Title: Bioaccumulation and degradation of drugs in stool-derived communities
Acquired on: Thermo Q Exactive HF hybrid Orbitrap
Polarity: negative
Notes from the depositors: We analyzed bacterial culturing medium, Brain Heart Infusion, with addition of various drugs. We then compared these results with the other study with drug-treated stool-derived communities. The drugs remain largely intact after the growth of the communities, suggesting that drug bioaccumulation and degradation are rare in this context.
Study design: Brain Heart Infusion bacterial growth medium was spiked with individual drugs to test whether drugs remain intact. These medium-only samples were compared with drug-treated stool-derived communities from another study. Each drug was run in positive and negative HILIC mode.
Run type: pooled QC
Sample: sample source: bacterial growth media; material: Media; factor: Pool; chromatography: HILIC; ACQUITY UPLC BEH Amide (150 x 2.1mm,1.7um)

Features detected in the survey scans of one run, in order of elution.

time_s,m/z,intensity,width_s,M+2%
125,279.070,1.6e5,3,-
125,313.098,1.5e5,3,-
125,201.053,1.4e5,3,-
125,333.131,1.3e5,6,-
125,332.114,1.3e5,2,-
126,173.056,1.0e6,3,-
126,519.159,1.0e6,2,-
126,113.035,6.2e5,3,-
126,143.046,3.0e5,3,-
126,537.240,3.0e5,2,-
126,364.201,2.0e5,3,-
126,145.991,1.7e5,3,-
126,487.187,1.5e5,3,-
126,391.221,1.3e5,3,-
126,191.002,1.3e5,2,-
126,588.308,1.3e5,2,-
126,359.001,1.2e5,3,-
126,328.224,1.3e6,4,-
126,316.167,9.6e5,2,-
126,509.237,4.3e5,2,-
126,442.218,3.6e5,3,-
126,391.149,2.6e5,2,-
126,404.114,2.3e5,3,-
126,763.372,1.9e5,2,-
126,539.267,1.9e5,3,-
126,375.121,2.2e5,2,-
126,527.157,1.3e5,3,-
127,228.099,1.4e6,3,-
127,245.114,7.4e5,5,-
127,493.188,2.2e5,2,-
127,303.050,2.0e5,3,-
127,125.035,1.6e5,3,-
127,135.030,1.2e5,2,-
127,405.224,1.3e6,3,-
127,441.236,8.6e5,2,-
127,259.130,6.0e5,7,-
127,234.101,5.5e5,3,-
127,671.306,3.0e5,3,-
127,100.003,2.5e5,3,-
127,264.076,2.5e5,2,-
127,443.178,1.4e5,2,-
127,330.113,1.2e5,2,-
127,477.213,1.2e5,2,-
128,298.141,1.3e6,3,-
128,326.209,1.2e6,5,-
128,625.336,1.2e6,3,9
128,261.055,6.4e5,3,-
128,378.143,4.4e5,3,-
128,358.181,3.4e5,7,-
128,281.125,2.2e5,2,-
128,361.137,1.9e5,3,-
128,429.218,1.6e5,4,-
128,454.232,1.5e5,2,-
128,139.984,1.1e6,3,-
128,342.167,8.5e5,3,-
128,219.008,4.3e5,3,-
128,203.067,3.3e5,3,-
128,412.134,2.2e5,3,-
128,348.193,1.7e5,3,-
128,385.246,1.5e5,2,-
128,468.246,1.3e5,3,-
128,314.184,1.1e6,2,-
128,295.112,7.4e5,2,-
128,322.131,3.6e5,2,-
128,526.234,3.3e5,2,-
128,264.088,3.2e5,3,-
128,317.135,1.8e5,3,-
128,587.331,1.7e5,2,-
128,302.162,1.5e5,2,-
128,226.978,1.5e5,4,-
128,440.201,1.5e5,4,-
128,392.220,1.4e5,3,-
128,415.220,1.4e5,4,-
128,362.209,1.3e5,2,-
129,214.072,2.4e5,7,-
129,195.114,1.5e5,2,-
129,68.995,7.4e5,3,-
129,302.151,5.0e5,2,-
129,424.184,4.4e5,2,-
129,477.272,2.5e5,3,-
129,536.263,2.1e5,2,-
129,280.083,1.2e5,2,-
129,560.320,1.2e5,3,-
130,296.100,6.9e5,2,-
130,344.146,6.3e5,2,-
130,197.012,5.5e5,5,-
130,153.066,2.9e5,2,-
130,333.029,2.4e5,2,-
130,428.202,2.3e5,2,-
130,367.163,1.8e5,3,-
130,439.209,1.7e5,5,-
130,197.056,1.2e5,4,-
130,437.277,8.4e5,6,-
130,603.265,2.8e5,1,-
130,265.054,2.7e5,2,-
130,552.268,2.5e5,2,-
130,579.352,2.1e5,3,-
130,522.330,2.0e5,4,-
130,377.204,1.4e5,2,-
130,470.215,1.2e5,2,-
131,151.061,5.5e5,3,-
131,360.195,4.6e5,4,-
131,197.066,4.0e5,3,-
131,219.088,2.8e5,2,-
131,535.278,1.2e5,2,-
131,215.868,4.8e5,2,-
131,228.088,2.3e5,4,-
132,193.815,9.1e5,6,-
132,209.834,5.2e5,2,-
132,256.822,4.0e5,2,-
132,253.827,3.9e5,3,-
132,219.845,3.3e5,2,-
132,221.842,2.6e5,2,-
132,125.872,2.6e5,3,-
132,261.813,2.6e5,2,-
132,419.171,1.6e5,2,-
132,350.185,1.2e6,4,29
132,376.152,1.2e6,2,-
132,180.066,9.0e5,3,-
132,162.800,8.0e5,5,-
132,227.049,7.1e5,3,-
132,116.071,6.8e5,8,-
132,259.049,5.4e5,2,-
132,221.903,4.2e5,2,-
132,426.236,4.0e5,2,-
132,258.819,3.7e5,2,-
132,205.073,3.3e5,2,-
132,412.173,3.3e5,3,-
132,259.130,3.2e5,3,-
132,174.839,3.0e5,3,-
132,192.033,3.0e5,2,-
132,396.172,2.9e5,3,-
132,486.203,2.8e5,2,-
132,250.039,2.7e5,1,-
132,133.015,2.7e5,2,-
132,201.088,2.6e5,4,-
132,302.162,2.4e5,3,-
132,353.147,2.2e5,2,-
132,262.072,2.2e5,2,-
132,257.151,2.1e5,2,-
132,261.046,2.1e5,2,-
132,127.869,2.1e5,3,-
132,401.204,2.0e5,2,-
132,223.900,1.7e5,2,-
132,498.257,1.5e5,2,-
132,268.088,1.5e5,3,-
132,394.157,1.3e5,2,-
132,163.897,1.3e5,3,-
132,392.106,1.3e6,2,35
132,256.119,1.2e6,3,-
132,127.025,9.8e5,2,-
132,92.927,9.0e5,5,-
132,592.291,8.6e5,2,40
132,380.196,7.7e5,2,-
132,230.114,7.5e5,3,-
132,177.040,6.7e5,5,-
132,545.284,6.2e5,2,-
132,94.924,6.1e5,5,-
132,374.116,6.0e5,2,-
132,266.092,5.6e5,3,-
132,338.139,5.2e5,2,-
132,166.017,5.0e5,2,-
132,183.015,5.0e5,3,-
132,344.219,4.9e5,2,-
132,324.157,4.8e5,3,-
132,360.133,4.5e5,2,-
132,602.332,4.4e5,2,-
132,376.113,4.4e5,2,-
132,230.153,4.3e5,3,-
132,473.254,4.1e5,3,-
132,172.842,4.0e5,3,-
132,98.798,3.9e5,2,-
132,98.800,3.8e5,2,-
132,254.016,3.2e5,2,-
132,230.067,3.1e5,3,-
132,320.125,3.0e5,2,-
132,246.098,2.9e5,5,-
132,469.231,2.8e5,3,-
132,505.195,2.7e5,5,-
132,322.111,2.6e5,2,-
132,285.076,2.3e5,3,-
132,348.193,2.2e5,3,-
132,292.096,2.2e5,3,-
132,352.128,2.1e5,3,-
132,293.091,2.1e5,3,-
132,527.192,2.1e5,2,-
132,475.254,2.1e5,3,-
132,301.070,2.1e5,3,-
132,308.102,2.0e5,2,-
132,359.146,2.0e5,3,-
132,315.156,1.9e5,4,-
132,382.193,1.9e5,2,-
132,468.247,1.8e5,5,-
132,333.130,1.8e5,5,-
132,185.031,1.7e5,4,-
132,289.141,1.7e5,3,-
132,233.060,1.5e5,3,-
132,83.529,1.5e5,3,-
132,368.048,1.4e5,2,-
132,358.088,1.4e5,2,-
